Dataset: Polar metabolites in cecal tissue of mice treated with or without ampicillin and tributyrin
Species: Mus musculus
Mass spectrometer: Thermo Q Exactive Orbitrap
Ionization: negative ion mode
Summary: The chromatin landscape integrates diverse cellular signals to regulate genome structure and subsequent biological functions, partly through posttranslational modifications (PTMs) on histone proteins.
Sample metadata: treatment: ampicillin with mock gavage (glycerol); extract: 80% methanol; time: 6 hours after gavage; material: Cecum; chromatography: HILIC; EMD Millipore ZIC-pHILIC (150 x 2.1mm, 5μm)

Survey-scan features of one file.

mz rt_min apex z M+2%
210.078 6.91 4.6e4 - -
170.082 6.91 4.3e4 - -
112.040 6.91 4.3e4 - -
201.077 6.91 4.3e4 - -
185.083 6.91 4.3e4 - -
119.025 6.91 4.1e4 - -
205.073 6.91 4.0e4 - -
79.030 6.91 3.9e4 - -
151.051 6.91 3.7e4 - -
61.008 6.95 1.4e5 - -
202.051 6.95 6.2e4 - -
72.993 6.95 5.9e4 - -
100.986 6.95 5.1e4 - -
203.997 6.98 3.8e4 - -
338.197 6.98 3.5e4 - -
114.936 7.01 1.1e5 - -
127.040 7.01 6.4e4 - -
660.343 7.02 3.7e4 - -
61.008 7.04 1.5e5 - -
151.007 7.04 9.4e4 - -
120.020 7.04 4.0e4 - -
91.030 7.08 3.4e5 1 -
60.978 7.08 1.2e5 - -
177.023 7.08 6.4e4 - -
60.931 7.08 4.3e4 - -
524.244 7.08 5.0e4 1 -
82.030 7.11 3.7e5 - -
66.010 7.11 2.3e5 - -
69.009 7.11 1.8e5 - -
93.010 7.11 1.1e5 - -
59.985 7.11 9.9e4 - -
213.976 7.11 9.6e4 - -
72.993 7.11 7.6e4 - -
97.041 7.11 7.4e4 - -
104.026 7.11 6.4e4 - -
84.020 7.11 5.8e4 - -
116.025 7.11 5.8e4 - -
172.063 7.11 4.9e4 - -
190.073 7.11 4.7e4 - -
161.083 7.11 4.5e4 - -
